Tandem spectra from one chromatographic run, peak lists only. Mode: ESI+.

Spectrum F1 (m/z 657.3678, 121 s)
[
173.089,10;
203.024,10;
254.947,10;
263.060,10;
350.196,13;
368.873,9;
387.166,11;
442.951,11;
461.000,10;
477.236,11;
480.331,10;
536.884,11;
642.676,19;
650.449,11;
653.336,38;
654.266,18;
654.335,300;
654.416,11;
655.345,151;
657.366,999
]

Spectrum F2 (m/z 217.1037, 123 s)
[
109.101,130;
124.076,116;
131.972,80;
147.985,166;
175.122,62;
175.937,123;
188.973,130;
199.058,152;
205.037,130;
217.105,999
]

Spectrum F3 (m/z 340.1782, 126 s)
[
80.062,26;
85.066,34;
89.059,61;
91.076,27;
111.047,34;
113.056,25;
122.894,25;
133.085,81;
147.051,26;
149.997,29;
153.028,30;
181.106,26;
219.042,40;
219.072,41;
264.156,34;
270.994,27;
289.139,28;
324.080,27;
331.167,35;
333.034,39;
338.165,211;
340.178,999
]

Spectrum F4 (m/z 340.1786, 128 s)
[
80.054,18;
89.059,80;
90.062,33;
122.064,24;
129.052,38;
133.084,50;
144.077,19;
154.074,20;
155.068,20;
191.023,18;
202.090,22;
204.070,21;
214.088,19;
224.915,20;
230.813,28;
265.073,18;
323.868,20;
326.127,26;
338.138,41;
338.169,59;
338.668,55;
340.178,999
]

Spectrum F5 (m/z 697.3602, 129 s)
[
89.058,11;
104.040,8;
124.074,11;
133.075,9;
163.023,9;
177.116,12;
183.111,8;
183.970,12;
256.129,8;
507.980,8;
516.041,9;
524.908,12;
533.022,11;
544.293,9;
589.900,16;
607.936,8;
636.430,9;
651.587,10;
676.394,14;
679.401,15;
680.405,11;
697.361,999
]

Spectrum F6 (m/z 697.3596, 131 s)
[
89.060,13;
133.086,20;
157.064,7;
168.081,7;
175.146,7;
180.104,8;
216.104,7;
223.140,7;
258.027,6;
298.998,8;
313.008,7;
340.191,9;
362.871,8;
385.187,8;
418.207,8;
445.836,7;
666.064,8;
679.413,20;
690.653,7;
693.402,7;
694.927,9;
697.360,999
]

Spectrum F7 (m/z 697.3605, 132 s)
[
99.048,6;
131.073,5;
133.086,18;
178.118,5;
571.939,6;
624.911,7;
679.417,12;
694.389,9;
697.361,999
]

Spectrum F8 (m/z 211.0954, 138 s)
[
86.958,32;
107.049,37;
123.043,349;
141.058,37;
149.058,349;
165.092,140;
175.076,74;
184.985,35;
193.084,999;
194.085,73;
202.949,32;
211.099,220
]

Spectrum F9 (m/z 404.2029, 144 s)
[
87.045,15;
89.059,96;
99.045,23;
102.066,10;
111.043,8;
131.066,8;
133.086,44;
144.078,10;
175.096,12;
177.112,17;
197.112,8;
217.105,11;
251.078,11;
266.080,7;
281.088,7;
283.174,7;
303.139,11;
305.160,7;
324.125,7;
401.696,55;
402.190,18;
404.202,999
]

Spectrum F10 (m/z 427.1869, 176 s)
[
107.048,99;
143.106,285;
171.101,46;
199.098,46;
200.104,55;
215.119,85;
244.119,224;
245.126,105;
257.129,269;
258.133,133;
259.145,44;
286.130,414;
287.136,79;
303.133,473;
304.141,999;
305.141,159;
321.161,148;
335.178,84;
394.187,772;
395.191,197;
425.214,114;
425.254,67
]

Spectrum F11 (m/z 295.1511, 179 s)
[
87.046,33;
95.087,67;
105.073,34;
110.073,29;
124.085,32;
131.067,28;
136.054,30;
151.999,27;
153.128,57;
158.085,47;
161.095,30;
165.086,34;
174.105,34;
191.057,34;
209.157,33;
213.146,50;
235.129,235;
249.113,32;
262.144,28;
265.130,28;
293.137,151;
295.153,999
]

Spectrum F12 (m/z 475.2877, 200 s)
[
173.131,9;
331.164,8;
414.299,9;
472.304,212;
473.306,103;
475.288,999
]

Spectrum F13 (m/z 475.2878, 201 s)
[
173.130,44;
472.304,781;
473.308,385;
475.287,999
]

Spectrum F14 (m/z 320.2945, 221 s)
[
80.050,224;
82.063,50;
83.047,51;
85.097,68;
102.090,46;
131.084,67;
133.098,52;
151.109,54;
163.114,124;
179.141,54;
187.097,48;
187.143,48;
221.152,48;
222.126,65;
261.223,61;
275.238,103;
278.349,50;
285.218,68;
303.233,418;
304.234,65;
318.295,386;
320.296,999
]

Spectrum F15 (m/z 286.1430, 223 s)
[
81.063,50;
112.078,48;
115.054,437;
131.053,39;
135.044,221;
142.043,40;
143.050,148;
150.092,43;
153.014,40;
159.041,150;
169.101,37;
171.045,314;
172.053,91;
173.060,143;
201.055,735;
202.057,57;
242.056,66;
242.203,38;
270.050,204;
270.182,46;
284.230,38;
286.147,999
]

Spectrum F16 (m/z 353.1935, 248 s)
[
107.088,67;
109.098,57;
130.046,60;
131.089,76;
133.082,56;
151.099,115;
151.151,153;
177.043,54;
181.096,65;
195.117,97;
230.136,57;
233.191,56;
261.230,78;
269.220,52;
278.220,52;
291.197,54;
293.167,129;
301.214,73;
322.114,57;
351.211,399;
351.287,135;
353.194,999
]

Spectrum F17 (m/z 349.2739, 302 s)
[
81.073,9;
95.086,22;
105.069,9;
107.084,16;
109.066,34;
109.102,7;
119.088,18;
123.081,189;
124.082,15;
135.079,19;
137.097,14;
147.118,8;
151.110,27;
179.143,219;
180.143,11;
193.156,9;
233.195,9;
234.198,8;
293.209,94;
294.214,26;
331.267,19;
349.274,999
]

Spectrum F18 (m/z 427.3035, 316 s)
[
324.285,7;
324.326,129;
325.331,17;
326.333,5;
427.303,999
]

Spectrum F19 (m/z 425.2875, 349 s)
[
79.055,13;
85.028,67;
103.036,16;
109.098,28;
121.103,25;
144.103,26;
161.097,13;
165.018,12;
198.047,17;
247.204,11;
251.751,17;
269.178,13;
298.200,14;
334.234,20;
363.261,12;
367.200,14;
367.285,24;
368.286,14;
379.374,15;
393.835,15;
423.295,12;
425.287,999
]

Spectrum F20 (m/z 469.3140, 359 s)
[
81.069,5;
95.085,11;
109.098,7;
123.115,6;
144.078,5;
187.056,13;
231.086,9;
289.284,13;
311.289,16;
411.309,17;
449.352,6;
469.313,999
]

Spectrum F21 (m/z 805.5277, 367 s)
[
227.199,6;
311.294,22;
312.300,21;
495.242,31;
496.263,6;
521.257,7;
629.443,6;
747.524,44;
748.515,9;
749.528,8;
801.582,10;
802.582,13;
803.515,175;
805.527,999
]

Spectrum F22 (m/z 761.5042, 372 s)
[
275.112,7;
311.296,9;
312.300,16;
319.134,13;
363.158,9;
451.214,9;
533.277,7;
589.357,16;
590.365,8;
703.497,16;
704.477,6;
704.511,7;
758.545,6;
759.491,203;
761.504,999
]

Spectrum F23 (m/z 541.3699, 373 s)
[
81.071,24;
84.046,22;
95.082,24;
126.053,29;
137.097,24;
138.053,147;
139.058,17;
144.066,31;
147.081,22;
161.101,18;
168.066,23;
186.076,34;
204.086,77;
264.266,88;
271.247,18;
373.311,21;
498.565,18;
518.493,42;
520.498,23;
524.348,26;
536.496,54;
541.371,999
]

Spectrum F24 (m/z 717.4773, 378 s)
[
87.046,9;
135.116,14;
147.121,10;
227.203,11;
261.126,9;
284.276,10;
311.298,14;
370.190,9;
431.265,10;
433.205,15;
453.313,9;
487.329,13;
489.270,56;
541.383,9;
545.335,22;
546.321,18;
629.423,13;
641.470,10;
655.442,8;
659.478,19;
715.460,178;
717.477,999
]

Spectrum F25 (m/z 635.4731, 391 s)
[
171.138,902;
172.142,50;
199.167,34;
227.200,999;
228.203,117
]

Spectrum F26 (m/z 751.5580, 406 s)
[
171.137,161;
199.169,999;
200.173,109;
227.200,997;
228.205,138;
255.232,128
]

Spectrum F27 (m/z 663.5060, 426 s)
[
171.138,945;
172.141,112;
199.174,30;
227.201,65;
255.233,999;
256.232,230;
339.322,45;
660.494,50
]

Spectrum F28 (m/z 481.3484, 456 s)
[
82.063,27;
83.088,14;
91.056,16;
98.983,12;
154.098,14;
219.168,12;
236.229,20;
252.003,12;
252.270,41;
253.271,11;
264.268,324;
265.271,35;
282.278,65;
368.354,11;
389.338,18;
434.436,17;
446.433,35;
464.446,85;
465.455,12;
465.675,12;
479.375,11;
481.351,999
]

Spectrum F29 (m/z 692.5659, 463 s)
[
143.104,65;
161.128,68;
175.112,87;
178.122,60;
227.200,352;
228.199,58;
233.178,52;
255.230,58;
256.199,60;
281.233,53;
310.289,51;
311.295,60;
321.241,130;
337.250,79;
358.277,54;
393.370,63;
414.297,64;
415.309,136;
552.536,124;
553.539,91;
689.470,56;
692.567,999
]

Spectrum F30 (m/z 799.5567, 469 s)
[
115.077,11;
117.089,41;
135.102,10;
173.154,16;
175.131,14;
228.201,12;
233.173,11;
255.230,11;
256.237,13;
363.162,11;
413.255,14;
457.280,11;
485.312,18;
545.327,47;
546.338,17;
571.349,10;
573.361,66;
574.359,21;
795.598,36;
796.604,24;
797.582,13;
799.556,999
]

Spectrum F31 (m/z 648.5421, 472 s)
[
95.090,46;
100.080,45;
102.070,45;
119.086,54;
199.171,63;
226.209,36;
227.199,417;
228.203,99;
247.168,46;
256.239,43;
262.260,36;
263.262,39;
331.206,37;
375.294,40;
378.232,83;
383.275,36;
493.678,43;
613.171,36;
645.468,57;
645.938,38;
646.471,44;
648.545,999
]

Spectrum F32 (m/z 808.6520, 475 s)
[
81.072,7;
163.131,7;
184.078,7;
199.166,12;
227.165,8;
227.199,205;
228.202,39;
243.155,8;
255.232,175;
256.232,68;
283.266,24;
311.292,25;
334.162,17;
352.172,34;
353.173,10;
737.515,7;
745.562,9;
802.871,8;
804.574,16;
805.567,14;
806.635,8;
808.652,999
]

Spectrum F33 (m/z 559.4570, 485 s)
[
81.069,38;
85.100,38;
93.071,46;
124.086,54;
171.137,186;
172.138,32;
199.169,94;
227.201,999;
228.203,156;
240.269,47;
252.268,87;
255.234,140;
270.278,187;
283.260,166;
284.264,45;
520.504,50;
538.520,315;
539.522,186;
540.536,31;
556.529,202;
557.532,140
]

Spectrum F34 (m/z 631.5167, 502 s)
[
199.169,36;
227.200,969;
228.204,124;
255.231,999;
256.236,139;
283.262,31
]

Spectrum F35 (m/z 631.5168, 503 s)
[
199.168,163;
227.201,933;
228.203,149;
255.232,999;
256.235,162;
283.262,178;
284.264,41
]

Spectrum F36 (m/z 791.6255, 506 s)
[
199.169,193;
227.200,651;
228.204,98;
255.231,169;
283.263,999;
284.267,216;
311.294,467;
312.297,173
]

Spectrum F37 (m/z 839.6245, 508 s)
[
131.089,5;
137.125,5;
227.199,45;
228.201,22;
283.262,6;
309.279,29;
310.286,24;
311.302,5;
557.370,10;
639.435,6;
835.659,58;
836.671,71;
837.679,23;
839.622,999
]

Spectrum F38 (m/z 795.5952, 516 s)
[
227.200,29;
228.204,25;
309.277,10;
310.275,18;
311.292,7;
323.254,6;
595.417,8;
791.593,9;
791.648,13;
792.644,19;
793.484,7;
793.661,9;
795.595,999
]

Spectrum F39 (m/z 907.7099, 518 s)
[
227.200,999;
228.204,123;
255.232,481;
256.234,89;
283.263,508;
284.266,67;
311.294,909;
312.297,184
]

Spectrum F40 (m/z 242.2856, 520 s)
[
85.109,180;
129.074,160;
242.284,999
]

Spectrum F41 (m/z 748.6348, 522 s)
[
129.050,11;
165.092,34;
173.138,11;
203.106,12;
227.202,256;
228.203,45;
255.233,100;
256.229,21;
272.171,13;
283.263,100;
284.264,16;
309.275,108;
310.287,28;
469.319,12;
551.386,12;
573.384,11;
630.158,10;
745.537,12;
745.616,13;
746.548,16;
746.620,55;
748.631,999
]

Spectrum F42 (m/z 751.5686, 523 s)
[
227.202,14;
228.203,10;
255.228,5;
283.262,15;
309.277,6;
469.322,7;
748.630,86;
749.633,38;
751.570,999
]

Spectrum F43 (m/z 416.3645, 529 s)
[
123.081,51;
150.068,109;
151.075,663;
152.080,68;
177.090,79;
191.106,132;
205.121,38;
416.365,999
]

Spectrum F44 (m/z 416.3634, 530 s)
[
122.071,34;
123.081,52;
150.068,120;
151.075,886;
152.079,101;
177.090,77;
191.105,159;
205.122,45;
416.364,999
]

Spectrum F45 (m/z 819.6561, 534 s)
[
227.200,999;
228.204,147;
255.231,448;
256.234,81;
283.262,467;
284.266,81;
311.294,952;
312.297,191
]

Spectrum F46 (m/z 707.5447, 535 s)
[
107.090,11;
149.094,12;
188.102,13;
190.124,28;
199.110,12;
227.198,25;
258.155,12;
276.165,12;
280.152,11;
286.146,17;
304.153,24;
312.177,12;
322.164,34;
323.168,18;
350.160,27;
351.163,14;
357.260,12;
462.287,29;
574.406,11;
704.544,113;
705.559,48;
707.542,999
]

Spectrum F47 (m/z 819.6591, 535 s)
[
227.200,999;
228.204,160;
255.231,170;
256.235,43;
283.263,180;
284.268,39;
311.294,803;
312.296,163
]

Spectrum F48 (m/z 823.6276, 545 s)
[
196.176,13;
215.150,9;
255.154,10;
255.233,24;
282.246,11;
310.278,12;
311.305,25;
313.200,14;
313.303,13;
359.278,10;
551.459,12;
571.371,10;
653.498,9;
663.557,11;
664.600,9;
819.639,13;
819.678,23;
820.685,113;
821.518,16;
821.689,61;
822.035,18;
823.626,999
]

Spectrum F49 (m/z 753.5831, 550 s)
[
497.342,5;
753.584,999
]

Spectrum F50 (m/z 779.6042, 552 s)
[
227.202,10;
228.204,6;
255.228,7;
256.234,5;
309.281,16;
310.282,6;
311.292,15;
497.346,5;
551.391,10;
693.992,8;
775.649,5;
776.667,107;
777.669,42;
779.601,999
]

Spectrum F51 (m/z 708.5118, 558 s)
[
147.119,36;
233.036,41;
251.044,133;
283.269,38;
307.105,46;
311.299,33;
327.077,299;
363.168,39;
383.138,145;
439.204,284;
440.204,89;
495.264,524;
496.268,193;
497.268,39;
551.324,137;
552.328,123;
607.387,138;
608.391,71;
663.451,999;
664.454,347;
665.454,92;
708.514,151
]

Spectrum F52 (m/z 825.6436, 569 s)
[
262.251,7;
283.263,7;
284.269,11;
821.702,9;
825.642,999
]

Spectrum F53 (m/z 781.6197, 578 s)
[
283.261,12;
284.265,6;
779.520,13;
779.631,17;
781.617,999
]

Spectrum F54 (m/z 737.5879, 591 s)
[
204.169,5;
322.334,5;
481.360,8;
695.213,5;
735.444,9;
735.479,14;
735.580,5;
737.590,999
]

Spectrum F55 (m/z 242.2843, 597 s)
[
85.100,113;
242.283,999
]

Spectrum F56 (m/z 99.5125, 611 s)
[
87.005,222;
88.005,999;
92.945,255;
97.008,688
]

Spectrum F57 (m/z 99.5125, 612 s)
[
78.997,164;
88.006,393;
89.950,119;
93.952,111;
97.010,999;
98.008,323
]

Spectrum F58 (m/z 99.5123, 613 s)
[
88.005,228;
89.004,62;
96.014,234;
97.010,999;
97.135,34;
98.006,46
]

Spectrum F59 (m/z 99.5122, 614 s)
[
87.005,221;
88.005,281;
88.031,82;
96.011,155;
97.009,999;
98.006,60
]

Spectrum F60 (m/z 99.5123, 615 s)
[
87.005,644;
88.004,388;
90.949,44;
92.949,60;
96.008,541;
97.010,999;
97.063,87;
98.007,59
]

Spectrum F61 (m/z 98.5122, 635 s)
[
86.007,114;
87.007,293;
95.512,142;
96.009,999;
98.512,353
]

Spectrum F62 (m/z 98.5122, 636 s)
[
78.001,165;
86.006,174;
87.005,999;
88.952,129;
96.010,740
]

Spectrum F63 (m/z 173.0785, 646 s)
[
90.906,113;
98.062,94;
107.950,101;
110.978,168;
117.955,47;
122.019,109;
125.964,265;
126.970,129;
126.995,117;
130.969,539;
131.998,137;
143.992,382;
148.977,999;
149.942,82;
150.013,476;
153.959,105;
155.978,148;
168.026,90
]

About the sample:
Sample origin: Homo sapiens
Instrument: maXis
This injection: method: maXis QTOF LC-MS; treatment: diet with fewer than 10 types of plants
Dataset: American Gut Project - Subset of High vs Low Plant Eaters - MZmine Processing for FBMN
